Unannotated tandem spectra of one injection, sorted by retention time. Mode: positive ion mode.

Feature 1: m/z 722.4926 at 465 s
{"masses": [551.3305, 607.3927, 495.2667, 663.4556, 552.3337, 608.3968, 664.4594, 496.2695, 685.4373, 439.2055, 609.4000, 553.3383, 665.4607, 686.4420, 440.2078, 497.2745, 383.1405], "heights": [999, 899, 836, 559, 350, 329, 254, 244, 229, 155, 68, 61, 54, 52, 45, 38, 23]}

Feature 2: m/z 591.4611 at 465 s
{"masses": [591.4612, 405.3004, 589.4327, 406.2983, 365.2718, 393.2970, 422.3297, 421.3308, 407.3166, 323.2130], "heights": [999, 192, 145, 59, 45, 44, 27, 26, 24, 19]}

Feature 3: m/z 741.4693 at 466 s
{"masses": [551.3295, 607.3934, 495.2672, 663.4547, 739.5692, 552.3341, 608.3952, 496.2713, 664.4606, 439.2026, 553.3357, 609.3976, 665.4623, 440.2043, 497.2731, 383.1407, 738.5658, 738.4993, 664.3719, 610.4056], "heights": [999, 869, 795, 492, 397, 392, 306, 274, 212, 163, 80, 79, 53, 38, 37, 35, 17, 13, 11, 10]}

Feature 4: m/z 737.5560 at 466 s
{"masses": [551.3305, 495.2672, 607.3923, 663.4545, 608.3998, 439.2018, 496.2740, 552.3353, 737.5529, 664.4572, 440.2079, 552.4016, 735.5357], "heights": [999, 920, 798, 480, 212, 185, 143, 116, 94, 76, 32, 22, 21]}

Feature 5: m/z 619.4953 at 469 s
{"masses": [619.4910, 540.0024, 463.3768, 430.3940, 449.3602, 433.3249, 429.3961, 558.0148, 407.3116, 455.9898, 450.3616, 323.2238, 434.3308, 351.2515, 393.9668, 365.2711, 477.3965, 477.9872, 475.9923, 421.3331, 617.4839, 478.3781], "heights": [999, 58, 43, 39, 34, 31, 28, 22, 21, 19, 18, 17, 16, 16, 15, 15, 14, 14, 13, 12, 10, 9]}

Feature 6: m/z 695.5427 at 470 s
{"masses": [695.5441, 693.5230, 692.5200, 693.4808, 507.3539, 509.3822, 506.3409, 693.3746, 510.3820, 350.2594], "heights": [999, 55, 50, 31, 11, 11, 8, 7, 6, 6]}

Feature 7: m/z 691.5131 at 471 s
{"masses": [691.5128, 505.3493, 307.1928, 521.3797, 349.2334, 407.3175, 506.3535, 251.1233, 321.2046, 391.2809, 689.4957, 367.2468, 363.2531, 392.2835, 689.5535], "heights": [999, 163, 127, 76, 67, 57, 54, 52, 46, 42, 35, 34, 33, 32, 31]}

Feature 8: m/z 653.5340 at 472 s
{"masses": [653.5317, 651.5167, 465.3527, 650.4459, 226.2164, 466.3526, 167.1422, 212.2036, 237.1094, 225.1819, 367.1747, 587.4730], "heights": [999, 652, 117, 76, 46, 44, 38, 33, 25, 24, 19, 18]}

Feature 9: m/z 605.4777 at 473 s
{"masses": [605.4761, 419.3148, 379.2821, 351.2522, 603.5006, 420.3186, 365.2693, 393.2972, 407.3157, 408.3239, 321.2461, 380.2877, 352.2502, 603.4128, 356.2690, 171.1373, 421.3338, 435.3451, 366.2684], "heights": [999, 215, 49, 40, 31, 30, 23, 20, 18, 16, 15, 11, 8, 8, 8, 7, 7, 7, 6]}

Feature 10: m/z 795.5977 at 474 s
{"masses": [795.5977, 609.4342, 610.4396, 611.4414, 792.5894], "heights": [999, 314, 95, 22, 8]}

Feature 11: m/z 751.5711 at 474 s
{"masses": [751.5706, 565.4089, 567.4252, 566.4152, 568.4324, 749.5627], "heights": [999, 468, 116, 107, 37, 27]}

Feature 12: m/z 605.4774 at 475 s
{"masses": [605.4760, 419.3135, 420.3169, 379.2845, 351.2525, 365.2670, 407.3146, 421.3229, 393.2995, 603.4881, 394.3093, 398.3120, 249.1905, 380.2834], "heights": [999, 232, 75, 49, 41, 29, 20, 17, 16, 15, 12, 12, 11, 11]}

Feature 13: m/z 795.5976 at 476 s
{"masses": [795.5970, 609.4348, 610.4343, 792.5845], "heights": [999, 392, 51, 46]}

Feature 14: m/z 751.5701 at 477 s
{"masses": [751.5696, 565.4077, 566.4095, 567.4205, 749.5554, 749.5909, 748.5739], "heights": [999, 356, 104, 34, 21, 20, 19]}

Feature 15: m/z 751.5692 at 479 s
{"masses": [751.5691, 565.4083, 566.4116, 567.4155, 749.5575], "heights": [999, 418, 126, 25, 10]}

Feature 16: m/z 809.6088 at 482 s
{"masses": [809.6137, 623.4524, 624.4536, 437.2965, 625.4637, 438.3067, 623.3558, 807.0477, 806.6135], "heights": [999, 262, 91, 38, 33, 24, 21, 21, 20]}

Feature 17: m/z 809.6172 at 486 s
{"masses": [809.6138, 623.4510, 624.4546, 625.4650, 437.3033], "heights": [999, 199, 84, 52, 49]}

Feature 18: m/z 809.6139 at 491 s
{"masses": [809.6159, 623.4476, 624.4506, 213.1863, 625.4570], "heights": [999, 264, 60, 52, 46]}

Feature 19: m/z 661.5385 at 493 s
{"masses": [661.5402, 659.5259, 475.3780, 473.3635, 449.3613, 463.3748, 491.4054, 492.4132, 476.3825, 365.2576, 450.3627], "heights": [999, 221, 154, 123, 115, 111, 105, 68, 45, 42, 37]}

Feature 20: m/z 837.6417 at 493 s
{"masses": [837.6442, 836.5585, 838.0701], "heights": [999, 13, 9]}

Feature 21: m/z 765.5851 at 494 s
{"masses": [765.5884, 579.4219, 580.4308, 581.4293], "heights": [999, 376, 128, 29]}

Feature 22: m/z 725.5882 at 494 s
{"masses": [725.5936, 723.5793, 723.5192, 723.4625], "heights": [999, 183, 61, 52]}

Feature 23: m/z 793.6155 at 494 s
{"masses": [793.6197, 793.5228], "heights": [999, 42]}

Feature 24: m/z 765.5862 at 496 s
{"masses": [765.5859, 579.4256, 213.1820, 580.4282], "heights": [999, 393, 90, 84]}

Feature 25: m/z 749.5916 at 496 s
{"masses": [749.5937, 748.5030], "heights": [999, 23]}

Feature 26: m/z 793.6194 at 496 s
{"masses": [793.6166], "heights": [999]}

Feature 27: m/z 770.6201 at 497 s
{"masses": [770.6225, 767.5895, 768.5974], "heights": [999, 117, 46]}

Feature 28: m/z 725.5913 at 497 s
{"masses": [725.5913, 723.5771, 537.4119, 722.5305, 538.4153], "heights": [999, 456, 100, 43, 28]}

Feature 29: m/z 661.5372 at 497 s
{"masses": [659.5219, 473.3622, 661.5329, 474.3661, 365.2691, 323.2211, 489.3940, 449.3656], "heights": [999, 335, 188, 82, 62, 49, 49, 34]}

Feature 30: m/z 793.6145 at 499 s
{"masses": [793.6157, 791.5906], "heights": [999, 8]}

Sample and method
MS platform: maXis
Sample: material: synthetic acyl ester mixture with fatty acid C11:0; method: LC-MS/MS, maXis Q-ToF, positive mode; run type: standard
Project: Synthetic mixtures of acyl esters
Tags: acyl esters, lipid
